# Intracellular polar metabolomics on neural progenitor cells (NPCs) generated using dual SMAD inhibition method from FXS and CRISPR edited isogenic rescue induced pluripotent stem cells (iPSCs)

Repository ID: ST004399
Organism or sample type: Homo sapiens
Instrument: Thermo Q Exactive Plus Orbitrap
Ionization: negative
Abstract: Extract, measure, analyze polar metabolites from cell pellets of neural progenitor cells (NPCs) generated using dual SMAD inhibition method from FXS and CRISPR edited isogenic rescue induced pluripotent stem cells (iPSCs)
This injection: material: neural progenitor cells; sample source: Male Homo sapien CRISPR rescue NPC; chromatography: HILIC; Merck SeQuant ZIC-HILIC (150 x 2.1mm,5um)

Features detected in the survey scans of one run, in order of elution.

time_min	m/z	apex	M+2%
5.17	155.035	1.6e5	-
5.17	108.032	1.5e5	-
5.17	152.071	1.4e5	-
5.17	117.045	1.4e5	-
5.17	100.003	1.3e5	-
5.17	92.032	1.3e5	-
5.17	212.057	1.2e5	-
5.17	115.050	1.2e5	-
5.17	171.077	1.0e5	-
5.17	181.061	9.5e4	-
5.19	120.065	6.1e5	-
5.19	134.051	2.8e5	-
5.19	89.026	2.6e5	-
5.19	163.049	1.2e5	-
5.19	221.012	9.3e4	-
5.19	356.122	8.9e4	-
5.19	168.049	8.5e4	-
5.22	91.027	3.1e5	-
5.22	88.996	1.3e5	-
5.24	133.051	8.4e5	-
5.27	123.901	1.1e5	-
5.29	235.953	7.3e5	-
5.29	103.039	3.7e5	-
5.29	134.041	2.9e5	-
5.29	391.909	2.1e5	-
5.29	204.066	1.1e5	-
5.29	133.997	1.1e5	-
5.29	313.931	8.3e5	-
5.29	314.931	1.3e5	-
5.31	74.992	1.7e5	-
5.31	329.086	8.2e4	-
5.34	107.024	6.3e5	-
5.34	149.046	4.8e5	-
5.34	160.051	4.5e5	-
5.34	183.067	3.0e5	-
5.34	134.051	3.0e5	-
5.34	119.060	2.4e5	-
5.34	154.050	1.9e5	-
5.34	137.046	1.9e5	-
5.34	178.061	1.7e5	-
5.34	152.071	1.4e5	-
5.34	142.040	1.4e5	-
5.34	97.003	1.1e5	-
5.34	190.061	1.1e5	-
5.34	158.035	1.1e5	-
5.34	100.003	1.1e5	-
5.34	192.066	1.1e5	-
5.34	197.082	1.0e5	-
5.34	172.070	9.6e4	-
5.34	102.026	9.0e4	-
5.34	194.082	9.0e4	-
5.34	162.055	8.6e4	-
5.34	178.072	8.6e4	-
5.36	129.031	8.8e5	-
5.36	322.069	3.9e5	5
5.36	89.013	2.1e5	-
5.36	169.051	2.0e5	-
5.36	107.060	1.2e5	-
5.36	144.019	1.1e5	-
5.36	195.066	9.8e4	-
5.36	136.014	9.6e4	-
5.36	231.100	8.9e4	-
5.38	209.948	5.9e5	-
5.38	134.052	3.3e5	-
5.38	567.012	9.4e4	-
5.39	489.035	5.9e5	13
5.41	90.970	2.0e5	-
5.43	122.974	5.5e5	-
5.43	134.041	3.2e5	-
5.43	135.055	2.5e5	-
5.43	338.043	1.2e5	-
5.43	124.015	1.0e5	-
5.43	157.013	8.5e4	-
5.44	412.058	2.9e5	-
5.46	120.065	5.4e5	-
5.46	177.066	9.9e4	-
5.46	114.935	9.1e4	-
5.46	117.054	8.8e4	-
5.46	207.077	8.5e4	-
5.48	196.072	1.5e5	-
5.50	207.066	1.3e5	-
5.50	185.111	1.2e5	-
5.50	179.082	8.4e4	-
5.51	456.202	8.3e4	-
5.53	138.066	6.1e5	-
5.53	158.046	5.1e5	-
5.53	135.055	4.8e5	-
5.53	134.071	4.7e5	-
5.53	97.039	4.5e5	-
5.53	152.045	4.2e5	-
5.53	123.019	3.7e5	-
5.53	161.082	3.4e5	-
5.53	146.054	3.1e5	-
5.53	162.077	2.9e5	-
5.53	147.030	2.2e5	-
5.53	223.073	1.7e5	-
5.53	79.953	1.7e5	-
5.53	171.102	1.5e5	-
5.53	126.019	1.4e5	-
5.53	185.046	1.4e5	-
5.53	232.084	1.4e5	-
5.53	155.045	1.3e5	-
5.53	97.180	1.1e5	-
5.53	226.110	1.1e5	-
5.53	124.970	1.0e5	-
5.53	269.081	9.2e4	-
5.53	183.077	8.9e4	-
5.53	127.003	8.6e4	-
5.53	240.084	1.0e5	-
5.55	87.007	8.7e5	-
5.55	96.976	7.5e5	-
5.55	237.206	4.0e5	-
5.55	237.056	3.7e5	-
5.55	383.113	2.2e5	-
5.55	125.043	2.0e5	-
5.55	267.093	1.4e5	-
5.55	146.024	1.2e5	-
5.55	93.970	9.4e4	-
5.55	513.147	3.7e5	-
5.55	253.086	1.3e5	-
5.55	434.172	1.2e5	-
5.55	427.103	1.0e5	-
5.57	134.041	3.0e5	-
5.57	219.078	1.0e5	-
5.57	117.055	1.0e5	-
5.60	277.071	2.3e5	-
5.60	137.940	1.1e5	-
5.60	235.076	5.7e5	82
5.62	79.956	3.5e5	-
5.62	499.168	1.4e5	-
5.62	251.071	1.3e5	-
5.62	155.009	1.1e5	-
5.62	282.252	1.1e5	-
5.62	166.017	1.1e5	-
5.62	123.901	9.9e4	-
5.62	448.180	3.5e5	-
5.62	478.189	2.7e5	-
5.62	240.099	1.6e5	-
5.62	514.149	8.4e4	-
5.64	237.107	7.1e5	-
5.64	80.964	6.5e5	-
5.64	237.209	4.0e5	-
5.64	175.024	1.2e5	-
5.64	293.049	1.1e5	-
5.65	236.972	2.5e5	-
5.65	504.189	2.5e5	-
5.65	275.048	2.0e5	-
5.65	237.141	1.1e5	-
5.65	337.017	8.7e4	-
5.67	174.022	1.7e5	-
5.67	238.107	1.6e5	-
5.67	126.904	1.1e5	-
5.67	446.128	1.7e5	-
5.69	213.089	5.1e5	-
5.69	187.062	4.9e5	-
5.69	173.046	4.9e5	-
5.69	119.024	4.7e5	-
5.69	123.019	4.2e5	-
5.69	134.071	4.1e5	-
5.69	76.003	4.0e5	-
5.69	108.055	3.9e5	-
5.69	150.030	3.7e5	-
5.69	164.046	3.4e5	-
5.69	146.054	3.4e5	-
5.69	228.089	2.9e5	-
5.69	148.062	2.8e5	-
5.69	115.014	2.8e5	-
5.69	140.985	2.5e5	-
5.69	156.056	2.5e5	-
5.69	164.082	2.2e5	-
5.69	97.003	2.2e5	-
5.69	79.029	2.1e5	-
5.69	229.084	2.1e5	-
5.69	185.046	1.9e5	-
5.69	138.055	1.9e5	-
5.69	141.066	1.6e5	-
5.69	122.071	1.6e5	-
5.69	149.035	1.5e5	-
5.69	172.051	1.5e5	-
5.69	252.100	1.4e5	-
5.69	93.044	1.3e5	-
5.69	118.003	1.3e5	-
5.69	177.066	1.3e5	-
5.69	124.016	9.5e4	-
5.69	170.081	8.8e4	-
5.70	580.211	9.3e4	-
5.71	146.071	5.1e5	-
5.71	139.050	3.2e5	-
5.71	96.055	2.8e5	-
5.71	204.088	1.6e5	-
5.71	176.046	1.5e5	-
5.71	153.030	1.3e5	-
5.71	188.093	1.3e5	-
5.71	115.050	1.2e5	-
5.71	269.213	8.5e4	-
5.74	87.007	7.9e5	-
5.74	162.066	6.7e5	-
5.74	120.065	5.4e5	-
5.74	144.056	5.1e5	-
5.74	158.046	3.8e5	-
5.74	579.208	3.1e5	-
5.74	134.041	2.7e5	-
5.74	211.073	2.6e5	-
5.74	119.060	2.5e5	-
5.74	169.051	2.2e5	-
5.74	89.013	1.9e5	-
5.74	191.093	1.8e5	-
5.74	135.019	1.6e5	-
5.74	149.071	1.6e5	-
5.74	178.050	1.6e5	-
5.74	208.028	1.5e5	-
5.74	162.041	1.4e5	-
5.74	215.093	1.3e5	-
5.74	125.071	1.3e5	-
5.74	139.003	1.1e5	-
5.74	100.003	9.4e4	-
5.74	236.093	9.2e4	-
5.74	218.068	8.3e4	-
5.74	253.085	1.2e5	-
5.74	269.116	1.2e5	-
5.74	264.100	9.4e4	-
5.74	226.110	9.3e4	-
5.76	124.050	8.5e5	-
5.76	108.019	8.4e5	-
5.76	147.067	8.1e5	-
5.76	110.035	7.0e5	-
5.76	95.024	6.2e5	-
5.76	149.046	5.9e5	-
5.76	172.062	5.5e5	-
5.76	177.077	4.9e5	-
5.76	160.051	4.2e5	-
5.76	116.024	4.0e5	-
5.76	146.035	3.7e5	-
5.76	94.003	3.6e5	-
5.76	120.019	3.4e5	-
5.76	158.071	3.0e5	-
5.76	162.077	2.9e5	-
5.76	161.082	2.9e5	-
5.76	166.061	2.3e5	-
5.76	98.035	2.1e5	-
5.76	138.030	2.1e5	-
5.76	135.066	2.1e5	-
5.76	158.035	2.0e5	-
5.76	104.024	2.0e5	-
5.76	140.045	1.9e5	-
5.76	203.093	1.9e5	-
5.76	117.045	1.9e5	-
5.76	151.062	1.8e5	-
5.76	177.041	1.8e5	-
5.76	155.035	1.7e5	-
5.76	176.082	1.4e5	-
5.76	162.030	1.4e5	-
5.76	237.118	1.3e5	-
5.76	258.099	8.5e4	-
5.79	167.034	1.6e5	-
5.79	197.092	1.3e5	-
5.79	315.069	1.2e5	-
5.79	94.992	1.1e5	-
5.79	171.077	9.3e4	-
5.79	237.061	8.3e4	-
5.79	429.119	4.5e5	-
5.81	148.043	7.8e5	-
5.81	80.964	7.4e5	-
5.81	204.066	1.1e5	-
5.81	419.043	1.1e5	-
5.81	146.024	1.0e5	-
5.81	191.019	1.0e5	-
5.81	157.086	9.8e4	-
5.83	126.018	5.1e5	-
5.83	203.082	4.2e5	-
5.83	302.001	3.8e5	-
5.83	187.072	3.5e5	-
5.83	190.050	8.6e4	-
5.83	162.055	8.5e4	-
5.86	144.029	8.2e5	-
5.86	74.992	1.8e5	-
5.86	124.016	1.0e5	-
5.86	177.066	9.6e4	-
5.86	114.935	8.6e4	-
5.86	567.012	3.0e5	20
5.88	143.047	1.6e5	-
5.88	132.041	1.5e5	-
5.88	207.066	1.1e5	-
5.90	322.009	1.3e5	-
5.90	176.001	1.3e5	-
5.90	165.018	8.7e4	-
5.93	94.003	3.8e5	-
5.93	199.073	1.9e5	-
5.93	158.035	1.4e5	-
5.93	170.046	1.3e5	-
5.93	146.039	1.2e5	-
5.93	100.003	9.8e4	-
5.93	172.051	9.6e4	-
5.93	124.970	9.2e4	-
5.93	406.127	1.4e5	16
5.95	84.044	3.6e5	-
5.95	104.034	3.1e5	-
5.95	338.073	1.1e5	-
5.98	124.990	5.5e5	-
5.98	134.051	2.7e5	-
5.98	137.071	1.5e5	-
5.98	320.011	4.8e5	-
5.98	397.989	4.8e5	14
6.00	120.995	3.6e5	-
6.00	93.045	2.1e5	-
6.00	180.033	1.8e5	-
6.00	72.992	1.5e5	-
6.00	148.014	1.4e5	-
6.00	153.055	1.3e5	-
6.00	70.028	1.3e5	-
6.00	204.066	1.2e5	-
6.00	205.050	9.7e4	-
6.00	94.992	9.1e4	-
6.00	475.966	8.6e4	14
6.02	116.927	4.5e5	-
6.02	134.041	2.8e5	-
6.02	176.046	1.4e5	-
6.02	182.046	1.2e5	-
6.02	155.045	1.2e5	-
6.02	162.041	1.2e5	-
6.02	208.061	9.8e4	-
6.05	122.071	9.3e4	-
6.05	179.082	9.1e4	-
6.07	129.031	8.7e5	-
6.07	134.052	2.9e5	-
6.07	74.992	2.5e5	-
6.07	203.067	1.6e5	-
6.07	170.081	1.2e5	-
6.07	134.959	1.1e5	-
6.07	235.061	8.9e4	-
6.09	122.060	1.8e5	-
6.09	114.027	1.2e5	-
6.09	163.049	1.1e5	-
6.09	156.066	1.0e5	-
6.09	139.003	9.0e4	-
6.12	194.905	5.1e5	-
6.12	164.071	1.1e5	-
6.14	172.949	1.0e5	-
6.14	168.049	9.7e4	-
6.14	205.050	9.1e4	-
6.17	248.080	1.3e5	-
6.17	161.008	8.4e4	-
6.17	267.066	1.5e5	-
6.19	108.995	3.3e5	-
6.19	143.070	1.0e5	-
6.21	157.025	2.8e5	-
6.21	94.982	1.6e5	-
6.21	137.986	1.1e5	-
6.21	177.066	9.6e4	-
6.24	297.153	2.9e5	-
6.24	137.060	8.8e4	-
6.24	78.958	8.7e4	-
6.24	192.066	8.3e4	-
6.26	134.040	2.4e5	-
6.28	94.003	2.3e5	-
6.28	94.976	1.5e5	-
6.28	171.077	1.1e5	-
6.28	98.035	1.0e5	-
6.28	204.066	8.7e4	-
6.28	144.037	8.4e4	-
6.31	107.024	5.7e5	-
6.31	119.024	3.6e5	-
6.31	113.034	2.5e5	-
6.31	134.041	2.4e5	-
6.31	212.094	2.2e5	-
6.31	146.054	1.9e5	-
6.31	79.956	1.9e5	-
6.31	136.039	1.5e5	-
6.31	182.046	1.4e5	-
6.31	151.062	1.4e5	-
6.31	135.066	1.4e5	-
6.31	135.019	1.4e5	-
6.31	118.003	1.3e5	-
6.31	122.071	1.3e5	-
6.31	176.082	1.2e5	-
6.31	212.057	1.1e5	-
6.31	215.093	1.1e5	-
6.31	172.964	9.3e4	-
6.31	217.072	9.1e4	-
6.33	293.891	3.0e5	-
6.33	145.013	1.9e5	-
6.33	132.041	1.4e5	-
6.33	151.025	1.2e5	-
6.33	215.056	1.1e5	-
6.33	124.970	1.0e5	-
6.33	144.029	1.0e5	-
6.36	191.019	6.0e5	-
6.36	194.939	3.0e5	-
6.36	192.033	2.4e5	-
6.36	181.061	1.0e5	-
6.38	134.052	2.8e5	-
6.38	193.090	1.1e5	-
6.38	163.049	1.1e5	-
6.38	94.992	9.2e4	-
6.40	174.961	2.6e5	-
6.40	172.965	1.0e5	-
6.40	173.056	8.8e4	-
6.43	76.003	2.5e5	-
6.43	96.055	2.4e5	-
6.43	123.019	2.4e5	-
